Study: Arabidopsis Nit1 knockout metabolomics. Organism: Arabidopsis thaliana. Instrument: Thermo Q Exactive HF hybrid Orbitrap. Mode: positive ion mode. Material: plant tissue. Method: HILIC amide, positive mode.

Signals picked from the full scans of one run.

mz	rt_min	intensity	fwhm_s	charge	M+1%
87.0918	6.70	1.2e6	9	-	-
118.0653	6.71	1.6e6	3	-	-
144.0789	6.71	9.8e5	2	-	-
112.1122	6.71	8.4e5	2	-	-
139.9149	6.71	7.4e5	2	-	-
112.8959	6.72	1.5e6	2	-	-
113.1075	6.72	1.2e6	13	-	-
72.0809	6.72	6.8e5	7	-	-
181.0376	6.72	2.2e6	2	-	-
214.1011	6.72	6.1e5	7	-	-
129.1387	6.73	2.3e6	6	1	8
114.0915	6.74	2.9e6	3	1	6
124.9228	6.74	1.3e6	1	-	-
112.1122	6.74	9.9e5	5	-	-
169.0739	6.74	9.5e5	2	-	-
204.2206	6.74	6.0e5	7	-	-
205.0974	6.75	4.5e6	2	1	11
188.0708	6.75	1.8e6	2	1	13
243.0533	6.75	5.9e5	3	-	-
281.0093	6.75	5.7e5	2	-	-
241.9983	6.76	5.3e6	2	1	7
325.9597	6.76	8.6e5	2	1	10
103.0544	6.76	7.5e5	3	-	-
409.9213	6.76	5.5e5	3	-	-
380.2183	6.78	9.6e5	2	1	23
122.9191	6.80	6.8e5	3	-	-
337.0722	6.81	3.3e6	3	1	11
123.9280	6.81	1.0e6	3	-	-
240.0821	6.81	1.1e6	11	1	9
74.0966	6.83	2.1e6	2	-	-
163.0901	6.83	6.1e5	3	-	-
122.9190	6.85	8.2e5	3	-	-
122.9299	6.85	1.3e6	7	-	-
160.1082	6.86	2.3e6	3	-	-
79.9898	6.86	1.4e6	5	-	-
123.9279	6.87	1.8e6	4	-	-
626.6933	6.87	2.8e6	5	1	10
294.8435	6.87	2.7e6	5	-	-
74.0965	6.87	1.4e6	3	-	-
794.6163	6.87	1.0e6	5	1	31
201.0891	6.87	9.3e5	11	1	15
462.7664	6.87	9.1e5	5	-	-
546.7283	6.87	9.1e5	5	-	-
72.7102	6.87	8.6e5	5	-	-
378.8050	6.87	7.3e5	4	-	-
72.7115	6.87	6.0e5	5	-	-
132.1020	6.88	4.1e6	4	1	8
556.0152	6.88	2.2e6	3	1	18
182.0581	6.88	1.9e6	3	-	-
710.6549	6.88	1.6e6	4	1	13
208.0139	6.88	1.4e6	3	-	-
144.1021	6.88	1.2e6	5	-	-
518.0594	6.88	9.8e5	3	1	22
86.0966	6.88	8.0e5	4	-	-
878.5779	6.88	7.2e5	6	1	48
238.0933	6.88	6.4e5	4	-	-
126.9209	6.89	1.2e6	6	-	-
210.8825	6.89	1.0e6	6	-	-
400.1462	6.89	9.2e5	3	1	11
242.0615	6.89	7.3e5	4	-	-
234.1258	6.90	1.5e6	10	1	14
307.0794	6.91	2.7e6	2	1	10
184.0196	6.91	1.4e6	13	-	-
118.0653	6.94	1.3e6	2	-	-
113.1075	6.94	1.5e6	15	1	7
129.1387	6.95	8.9e5	13	1	9
72.0809	6.95	6.7e5	4	-	-
92.0371	6.95	5.7e5	3	-	-
87.0918	6.96	9.5e5	4	-	-
396.0555	6.96	9.1e5	2	1	16
98.0966	6.96	6.9e5	3	-	-
130.0864	6.96	5.8e5	3	-	-
268.0676	6.97	1.6e6	2	1	10
306.0236	6.97	5.4e5	3	-	-
147.1687	6.97	6.1e5	30	-	-
214.1019	6.97	6.0e5	9	-	-
74.0965	6.99	4.6e6	3	-	-
130.0864	7.00	2.6e6	3	1	7
147.0476	7.00	1.3e6	2	-	-
164.0741	7.00	1.1e6	2	-	-
84.0445	7.00	1.1e6	6	-	-
102.1279	7.00	9.5e5	15	1	9
188.1107	7.00	8.6e5	29	1	11
74.0602	7.00	7.1e5	18	-	-
116.0708	7.00	6.8e5	18	-	-
115.1232	7.00	6.7e5	10	-	-
92.0370	7.00	5.8e5	4	-	-
150.0949	7.00	3.9e6	3	1	6
188.0508	7.00	1.4e6	3	-	-
119.0898	7.01	5.3e6	3	1	7
126.1368	7.02	1.9e6	3	-	-
291.2345	7.02	1.4e6	3	1	5
282.1780	7.02	1.1e6	2	-	-
128.1402	7.02	8.5e5	3	-	-
474.1614	7.03	9.9e5	2	1	26
263.0531	7.04	9.2e5	3	-	-
86.0966	7.06	5.1e6	3	1	6
208.0140	7.06	1.1e6	3	1	3
260.0535	7.07	1.7e6	14	-	-
84.0445	7.07	8.7e5	2	-	-
118.0653	7.09	1.5e6	13	-	-
235.0572	7.11	1.4e6	4	1	9
332.1344	7.11	8.6e5	6	1	17
84.0446	7.11	9.0e5	4	-	-
412.1828	7.12	1.8e6	2	1	21
492.1395	7.12	6.4e5	2	1	22
115.1232	7.14	6.0e5	5	-	-
100.1122	7.14	5.7e5	4	-	-
129.1215	7.14	4.5e6	3	1	5
186.1604	7.14	1.4e6	3	1	10
131.1293	7.15	2.8e6	15	-	-
335.0743	7.15	1.1e6	4	1	12
342.1413	7.16	1.5e6	3	1	13
118.0655	7.16	1.2e6	2	-	-
139.9148	7.16	8.8e5	22	-	-
380.0972	7.16	6.3e5	2	-	-
180.0882	7.16	5.8e5	3	-	-
263.0532	7.18	2.9e6	3	1	9
325.1398	7.20	1.6e6	2	1	13
576.2296	7.21	8.2e5	2	1	33
113.1074	7.21	7.4e5	2	-	-
74.0965	7.21	4.3e6	2	-	-
386.1307	7.22	1.8e6	2	1	15
224.0776	7.22	1.5e6	2	-	-
321.0951	7.24	2.6e6	4	1	14
113.1075	7.24	6.8e5	11	-	-
282.1201	7.25	4.5e6	2	1	12
74.0965	7.25	4.3e6	3	-	-
338.1094	7.25	1.1e6	2	1	13
72.0809	7.26	1.2e6	7	-	-
217.1186	7.26	5.5e5	2	-	-
176.0110	7.27	1.7e6	2	1	8
133.0319	7.28	1.8e6	2	1	3
146.1653	7.29	5.1e6	2	-	-
101.0421	7.29	3.4e6	2	1	6
174.0352	7.29	2.9e6	3	1	5
131.1293	7.29	2.6e6	2	-	-
70.0653	7.29	1.7e6	3	-	-
118.0686	7.29	1.0e6	3	-	-
137.0788	7.29	9.1e5	2	-	-
271.1513	7.29	6.5e5	2	-	-
158.0612	7.30	3.3e6	3	1	6
123.0554	7.30	2.1e6	2	1	5
84.0445	7.30	9.8e5	10	-	-
439.2193	7.30	9.5e5	2	1	22
305.1211	7.31	5.8e5	3	-	-
130.0500	7.32	1.4e6	24	-	-
250.1475	7.32	3.4e6	2	1	11
304.0797	7.32	2.2e6	2	1	10
288.1046	7.32	1.1e6	2	-	-
276.0597	7.34	6.7e5	3	-	-
404.1558	7.35	2.8e6	2	1	17
409.1112	7.35	1.4e6	3	1	15
309.0409	7.35	1.1e6	3	1	10
344.9804	7.35	8.7e5	2	1	8
329.0062	7.35	8.7e5	3	-	-
307.0243	7.35	7.7e5	3	-	-
432.1871	7.35	6.1e5	3	1	18
86.0602	7.35	1.8e6	2	-	-
103.0868	7.35	1.6e6	3	1	5
263.0531	7.36	1.7e6	3	1	8
247.0791	7.36	8.6e5	3	1	8
74.0965	7.37	5.1e6	6	-	-
146.1653	7.37	5.0e6	12	-	-
87.0918	7.37	7.4e5	13	-	-
115.1232	7.37	6.8e5	14	-	-
156.1133	7.37	6.6e5	27	-	-
89.1075	7.37	6.4e5	29	-	-
141.0660	7.38	3.3e6	3	1	7
197.0326	7.38	2.5e6	2	1	7
105.0370	7.40	5.2e6	2	1	5
380.0780	7.41	9.3e5	4	1	17
364.1041	7.41	8.3e5	4	1	14
244.0795	7.42	1.2e6	6	1	8
194.1179	7.42	9.3e5	15	1	23
180.0869	7.42	6.0e5	13	-	-
350.0866	7.43	1.5e6	2	1	12
116.0708	7.43	7.0e5	18	-	-
319.1405	7.43	6.6e5	2	-	-
398.1673	7.43	6.3e5	2	-	-
100.1122	7.43	5.6e5	20	-	-
162.0763	7.45	4.4e6	3	1	5
259.1478	7.45	7.6e5	28	-	-
74.0965	7.46	4.5e6	3	-	-
89.0711	7.46	2.6e6	2	1	3
196.0235	7.46	1.3e6	6	-	-
249.0374	7.46	1.3e6	10	-	-
72.0446	7.46	6.0e5	3	-	-
335.0743	7.48	5.1e6	3	1	12
319.1005	7.48	2.9e6	3	1	12
147.0765	7.50	1.2e6	3	-	-
114.1028	7.50	5.8e5	3	-	-
127.0980	7.50	5.7e5	2	-	-
233.0248	7.51	9.7e5	3	1	3
323.0742	7.51	5.7e5	3	-	-
339.0480	7.51	5.5e5	2	-	-
188.1283	7.51	5.4e5	5	-	-
118.0864	7.52	5.2e6	2	-	-
469.0985	7.52	3.4e6	2	1	17
240.1267	7.52	3.3e6	2	1	8
452.0718	7.52	2.8e6	2	1	13
512.0098	7.52	1.6e6	2	1	16
474.0539	7.52	1.5e6	2	1	17
490.0278	7.52	1.4e6	2	1	17
394.0970	7.52	1.3e6	2	1	15
497.1297	7.52	1.1e6	2	1	16
74.0602	7.52	9.8e5	26	-	-
496.0357	7.52	8.5e5	3	1	17
142.0687	7.52	8.5e5	2	-	-
527.9838	7.52	8.1e5	2	1	14
277.1221	7.52	8.0e5	3	1	13
410.0710	7.52	6.9e5	2	-	-
98.0602	7.52	1.0e6	1	-	-
160.1082	7.53	8.4e5	2	-	-
182.0813	7.55	1.1e6	3	-	-
399.0693	7.55	8.3e5	2	-	-
88.0758	7.55	4.5e6	2	-	-
291.1054	7.55	2.6e6	2	1	12
383.0952	7.55	2.3e6	2	1	17
72.0809	7.55	2.3e6	2	-	-
70.0653	7.55	1.8e6	1	-	-
217.0507	7.56	2.2e6	2	1	6
236.1318	7.56	1.4e6	3	-	-
364.0863	7.56	5.6e5	2	-	-
308.1223	7.57	7.7e5	2	-	-
258.1139	7.57	7.2e5	2	-	-
210.1103	7.57	6.7e5	2	-	-
72.0809	7.58	4.0e6	6	1	6
90.9767	7.58	2.1e6	1	-	-
497.9941	7.58	2.0e6	4	1	14
362.0708	7.59	2.7e6	2	-	-
162.0503	7.59	1.3e6	3	-	-
158.9643	7.59	1.0e6	2	-	-
90.9768	7.60	4.8e6	2	-	-
187.1135	7.60	3.9e6	3	-	-
64.0160	7.60	3.6e6	4	-	-
221.0035	7.60	3.1e6	4	1	8
160.0347	7.60	3.0e6	2	-	-
456.0859	7.60	2.1e6	6	-	-
468.0045	7.60	2.1e6	4	1	17
226.9517	7.60	2.1e6	3	-	-
550.0079	7.60	2.0e6	2	1	16
177.1562	7.60	2.0e6	2	-	-
242.9856	7.60	7.8e5	3	-	-
116.0742	7.61	2.7e6	5	-	-
168.0455	7.61	2.2e6	6	1	6
446.0225	7.61	1.2e6	5	-	-
366.0656	7.61	9.7e5	5	-	-
162.0585	7.61	3.9e6	5	1	6
138.0527	7.61	2.9e6	4	-	-
236.0718	7.61	2.6e6	3	1	5
182.0788	7.61	6.9e5	2	-	-
114.0374	7.62	1.4e6	6	-	-
116.0657	7.62	1.2e6	5	-	-
218.0283	7.62	1.1e6	5	-	-
156.1714	7.62	5.8e5	4	-	-
178.0357	7.63	5.1e6	6	1	8
130.0864	7.63	4.5e6	3	-	-
344.0837	7.63	3.1e6	6	-	-
276.0032	7.63	2.8e6	6	-	-
215.1393	7.63	2.5e6	7	1	12
154.1679	7.63	1.9e6	6	-	-
457.0776	7.63	1.9e6	6	1	21
342.1763	7.63	1.8e6	6	-	-
118.0322	7.63	1.7e6	6	-	-
217.0508	7.63	1.4e6	4	-	-
130.0323	7.63	1.3e6	6	-	-
441.0682	7.63	1.1e6	5	-	-
696.1778	7.63	1.0e6	6	1	49
128.0530	7.63	9.6e5	6	-	-
87.0264	7.63	8.7e5	6	-	-
575.1017	7.63	5.8e5	3	-	-
229.1550	7.63	2.9e6	7	1	16
182.0306	7.63	2.2e6	6	-	-
424.0406	7.63	8.9e5	6	-	-
162.1126	7.63	7.5e5	4	-	-
286.1401	7.63	6.1e5	5	-	-
347.1318	7.64	3.4e6	4	1	15
162.0407	7.64	2.3e6	5	-	-
240.0505	7.64	2.3e6	7	1	12
81.0216	7.64	1.9e6	7	-	-
87.0442	7.64	1.9e6	4	-	-
86.0602	7.64	1.5e6	5	-	-
308.1223	7.64	1.5e6	3	1	11
364.0865	7.64	1.3e6	3	-	-
81.0231	7.64	1.2e6	6	-	-
210.0376	7.64	9.9e5	3	-	-
553.1197	7.64	5.5e5	4	-	-
74.0965	7.65	4.8e6	10	-	-
130.0864	7.65	4.3e6	2	1	11
240.0846	7.65	1.8e6	3	-	-
257.0635	7.65	1.6e6	3	-	-
129.0370	7.65	1.1e6	12	-	-
319.1295	7.65	5.8e5	3	-	-
160.0970	7.65	4.2e6	4	1	9
130.0501	7.65	2.1e6	32	-	-
218.1026	7.65	1.7e6	4	-	-
212.0533	7.65	1.5e6	3	-	-
198.0975	7.65	1.4e6	5	-	-
316.1607	7.65	1.3e6	4	-	-
298.1152	7.65	1.0e6	3	-	-
342.1047	7.65	9.5e5	2	-	-
243.0478	7.65	6.8e5	3	-	-
483.1141	7.65	6.5e5	8	-	-
246.0976	7.65	6.1e5	3	-	-
229.0322	7.66	1.7e6	2	-	-
180.0868	7.66	6.4e5	3	-	-
337.0901	7.67	2.1e6	2	-	-
102.0551	7.67	1.1e6	8	-	-
154.1558	7.67	1.1e6	3	-	-
175.1406	7.67	9.5e5	3	-	-
66.1158	7.67	7.8e5	3	-	-
68.1299	7.67	6.4e5	2	-	-
111.0918	7.67	6.0e5	62	-	-
227.1393	7.68	2.7e6	5	1	14
263.0742	7.68	2.3e6	4	1	6
466.0462	7.68	7.8e5	3	-	-
304.1415	7.68	6.7e5	2	-	-
187.0791	7.68	6.0e5	5	-	-
187.0369	7.68	5.8e5	3	-	-
102.1279	7.68	1.0e6	5	-	-
113.1074	7.68	9.6e5	8	-	-
255.1078	7.68	7.6e5	3	-	-
531.1901	7.68	6.9e5	2	-	-
302.1350	7.68	6.0e5	4	-	-
300.1658	7.69	3.5e6	3	1	13
256.0819	7.69	3.2e6	4	1	13
228.1082	7.69	1.9e6	3	-	-
272.1343	7.69	1.2e6	3	-	-
124.0395	7.69	8.9e5	4	-	-
87.0918	7.69	6.6e5	34	-	-
131.1293	7.70	3.5e6	6	1	5
160.0792	7.70	2.2e6	38	-	-
260.1151	7.70	1.8e6	2	-	-
247.1003	7.70	1.7e6	2	-	-
84.0445	7.70	1.2e6	16	-	-
100.1122	7.70	6.4e5	20	-	-
143.0818	7.70	5.9e5	3	-	-
427.1640	7.70	5.4e5	2	-	-
175.1080	7.71	2.8e6	3	1	7
118.0653	7.71	1.8e6	10	-	-
279.0481	7.71	6.5e5	3	-	-
135.0476	7.72	3.0e6	2	1	5
474.0331	7.72	1.3e6	2	-	-
647.1584	7.72	1.1e6	2	1	32
458.0588	7.72	9.6e5	2	-	-
356.1200	7.72	8.4e5	3	-	-
325.1399	7.73	1.8e6	2	1	16
341.0849	7.73	7.2e5	2	-	-
384.1156	7.73	6.0e5	3	-	-
175.1192	7.74	1.6e6	6	1	6
213.1239	7.74	6.0e5	7	-	-
98.0602	7.74	2.3e6	3	1	5
333.1161	7.74	1.1e6	4	1	14
74.0965	7.75	4.2e6	2	-	-
203.0529	7.75	3.0e6	2	1	6
219.0269	7.75	1.9e6	2	1	6
205.1185	7.75	9.1e5	2	-	-
445.0273	7.76	5.4e5	2	-	-
148.0249	7.77	1.0e6	3	-	-
118.0653	7.79	2.0e6	8	-	-
102.0551	7.79	6.8e5	6	1	4
400.1469	7.79	6.3e5	3	1	16
229.0322	7.79	1.5e6	3	1	8
231.1706	7.79	1.3e6	2	1	12
84.0445	7.79	1.2e6	7	-	-
245.0061	7.79	1.1e6	3	-	-
334.1878	7.79	6.8e5	2	-	-
321.1160	7.81	1.1e6	3	1	16
220.1182	7.81	1.1e6	3	1	10
187.1080	7.81	8.3e5	2	-	-
337.0900	7.81	7.2e5	3	-	-
382.1726	7.82	1.1e6	2	1	15
292.0796	7.82	7.8e5	3	1	21
67.5228	7.83	1.1e6	3	-	-
323.1640	7.83	9.4e5	3	1	15
308.0535	7.83	7.7e5	3	1	14
67.5240	7.83	6.8e5	3	-	-
261.1085	7.84	1.3e6	3	1	14
235.1114	7.84	7.1e5	3	-	-
74.0965	7.85	4.6e6	3	-	-
437.1495	7.85	1.8e6	2	1	21
84.0445	7.85	1.5e6	6	-	-
191.1215	7.85	1.4e6	17	1	10
129.0370	7.85	1.1e6	8	1	9
163.0901	7.85	9.6e5	25	-	-
243.1818	7.85	6.4e5	3	-	-
113.1075	7.85	6.2e5	33	-	-
92.0370	7.85	6.2e5	2	-	-
101.0421	7.85	6.0e5	37	-	-
90.0551	7.85	6.0e5	13	-	-
292.1329	7.86	5.2e6	2	1	13
118.0864	7.86	3.4e6	10	-	-
222.1162	7.86	3.3e6	2	1	8
169.0973	7.86	1.7e6	6	1	9
314.1826	7.86	1.4e6	3	1	13
355.1141	7.87	1.1e6	3	-	-
259.1478	7.87	5.5e5	4	-	-
74.0965	7.88	3.8e6	2	-	-
300.1082	7.88	7.4e5	3	1	13
